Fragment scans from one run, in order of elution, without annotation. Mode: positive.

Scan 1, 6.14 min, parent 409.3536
84.083 100
123.045 25
123.085 30
123.118 12
124.087 11
129.105 25
130.089 58
147.117 37
223.102 16
237.117 13
251.136 13
346.321 16
407.223 15
409.356 32

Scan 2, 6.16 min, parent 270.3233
81.073 3
91.058 3
95.088 3
97.067 6
107.087 6
109.104 4
121.104 3
123.044 4
123.083 7
186.226 33
187.229 4
195.105 4
211.103 3
270.323 100

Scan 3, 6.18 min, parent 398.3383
95.089 21
100.078 100
105.073 16
107.088 15
119.088 17
133.104 13
145.106 13
147.120 15
159.120 21
161.135 16
199.152 13
227.185 12
255.219 13
383.342 44

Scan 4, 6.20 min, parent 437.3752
123.044 19
123.083 20
145.105 13
147.119 18
159.123 11
175.154 14
193.090 12
237.116 16
251.132 12
255.216 16
267.130 13
383.343 100
384.346 34
399.334 11

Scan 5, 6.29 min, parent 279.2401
67.056 25
79.057 11
81.072 48
91.057 15
93.073 21
95.088 100
105.072 8
107.089 22
109.105 50
123.085 7
123.120 14
135.119 7
145.103 6
147.120 6

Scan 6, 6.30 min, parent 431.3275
95.087 26
121.104 31
123.044 22
123.084 25
135.121 21
145.105 16
147.120 16
159.122 17
165.095 18
175.117 27
187.155 16
209.090 14
413.319 34
431.327 100

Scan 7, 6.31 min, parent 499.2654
97.068 20
123.044 34
123.083 18
137.064 15
163.078 17
179.074 20
179.110 16
181.090 27
184.078 100
195.103 17
209.086 18
235.138 17
237.117 26
295.161 17

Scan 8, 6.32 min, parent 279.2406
67.057 33
81.073 53
93.072 11
95.088 100
99.083 11
107.087 15
109.105 55
119.088 21
121.104 19
123.083 16
123.120 15
131.086 12
137.099 17
223.101 11

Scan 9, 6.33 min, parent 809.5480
137.061 2
177.094 1
193.086 1
195.107 2
197.083 1
209.083 3
253.112 2
293.146 1
323.154 1
443.238 2
737.526 6
738.537 2
807.451 2
809.548 100

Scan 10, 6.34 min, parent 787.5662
103.079 9
117.096 9
123.044 12
123.083 6
131.074 100
132.078 9
137.062 6
177.093 7
181.090 11
189.118 11
197.083 8
209.086 8
237.115 7
255.130 11

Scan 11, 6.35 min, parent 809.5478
123.046 3
123.085 3
131.075 1
137.063 2
139.079 2
151.079 2
181.089 2
197.084 4
209.083 2
293.148 2
415.205 2
737.518 4
738.525 4
809.548 100

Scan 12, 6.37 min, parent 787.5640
103.077 12
123.044 17
131.074 100
181.089 19
189.121 16
193.090 12
195.105 17
209.087 16
223.102 13
237.118 14
253.114 14
255.127 14
369.198 12
455.241 17

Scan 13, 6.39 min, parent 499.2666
86.099 5
104.110 20
105.113 3
123.046 4
123.084 3
125.003 6
137.063 3
184.079 100
185.082 9
255.129 3
313.283 4
478.344 3
496.355 11
497.356 7

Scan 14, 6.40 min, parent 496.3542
86.099 5
104.110 23
123.045 5
123.084 3
125.003 8
165.096 6
181.090 3
184.079 100
185.082 7
193.090 3
313.284 4
478.345 3
479.344 3
496.353 13

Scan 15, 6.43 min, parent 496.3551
104.109 26
123.045 14
123.083 11
125.002 10
149.100 7
165.096 23
179.075 8
181.090 9
184.079 100
185.084 9
209.083 9
237.117 11
267.128 7
496.355 18

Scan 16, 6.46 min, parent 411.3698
84.083 100
95.087 13
121.104 10
123.044 15
123.082 20
130.090 46
147.117 27
149.138 7
181.088 7
209.084 11
223.099 8
237.114 8
348.332 7
411.370 21

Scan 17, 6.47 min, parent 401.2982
97.066 4
100.078 100
101.063 8
101.081 11
113.061 4
118.089 8
121.103 5
123.045 7
123.083 5
159.121 4
197.082 4
255.126 5
382.341 6
401.298 72

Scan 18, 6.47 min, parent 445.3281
81.071 5
101.063 6
109.104 6
123.082 12
149.098 8
157.107 6
165.094 7
169.092 5
197.085 7
209.085 7
223.100 6
237.116 12
427.330 5
445.327 100

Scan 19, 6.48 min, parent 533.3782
99.046 13
111.084 16
123.044 22
123.083 20
131.075 16
179.110 12
193.087 12
197.084 17
251.129 12
255.128 16
267.128 11
271.122 12
531.364 19
533.380 100

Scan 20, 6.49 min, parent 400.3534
100.078 100
101.063 9
101.081 5
107.088 5
109.105 3
118.089 11
119.087 4
121.103 4
123.045 3
123.082 4
135.120 3
137.062 4
159.119 3
382.343 5

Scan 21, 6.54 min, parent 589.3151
123.045 5
123.083 4
137.062 3
180.106 21
181.088 3
197.084 3
255.125 3
295.161 3
299.147 8
301.163 100
302.165 20
303.175 6
466.246 18
467.248 5

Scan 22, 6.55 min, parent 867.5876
123.044 3
123.084 3
137.060 2
181.086 3
195.105 2
197.083 3
237.112 3
255.129 3
267.128 2
269.145 3
385.192 2
473.242 2
796.570 2
867.589 100

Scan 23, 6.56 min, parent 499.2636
99.046 52
123.045 66
123.084 100
137.062 61
179.072 68
179.110 48
181.087 91
195.104 59
197.083 49
209.084 90
237.114 88
253.147 48
295.159 52
497.372 66

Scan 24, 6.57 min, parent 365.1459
97.066 8
109.066 10
109.104 19
121.065 10
123.045 15
123.084 19
135.118 10
137.061 8
139.077 8
179.073 10
194.093 7
235.134 9
363.186 7
365.145 100

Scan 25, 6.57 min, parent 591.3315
123.045 2
180.107 29
181.109 3
197.084 2
299.147 4
301.162 100
302.165 17
303.177 12
304.178 3
365.147 2
466.248 17
467.247 6

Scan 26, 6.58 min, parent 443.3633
95.087 7
97.067 7
109.103 10
123.045 17
123.085 8
135.119 9
149.100 9
163.115 10
165.095 100
166.097 12
181.087 8
191.112 13
205.128 14
237.116 7

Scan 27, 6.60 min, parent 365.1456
95.090 8
97.067 6
121.067 5
123.046 9
123.084 8
137.099 5
163.079 7
179.076 5
237.116 6
243.105 6
249.188 5
307.160 10
363.263 6
365.144 100

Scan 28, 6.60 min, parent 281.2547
81.072 63
83.087 53
93.072 49
95.088 100
97.103 47
105.072 57
107.087 49
109.103 67
119.088 57
121.104 42
133.104 77
135.120 37
147.120 64
161.136 48

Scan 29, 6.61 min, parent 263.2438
81.072 71
91.056 40
93.073 35
95.087 100
105.073 53
107.086 39
109.104 87
119.089 46
121.104 47
133.105 78
147.120 46
161.137 54
245.233 54
263.243 48

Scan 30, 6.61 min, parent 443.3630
95.088 14
123.044 44
123.084 25
149.099 26
165.095 100
166.101 18
177.095 25
179.072 16
193.088 15
197.084 22
203.113 16
223.100 14
237.115 21
255.127 32

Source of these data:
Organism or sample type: Homo sapiens
Instrument: maXis
Study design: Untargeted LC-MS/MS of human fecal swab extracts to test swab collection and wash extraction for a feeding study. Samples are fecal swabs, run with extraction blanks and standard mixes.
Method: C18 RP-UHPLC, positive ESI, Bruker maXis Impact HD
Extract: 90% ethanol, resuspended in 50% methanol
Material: feces (swab extract)
Study: feeding study
Keywords: human, fecal, swab wash test
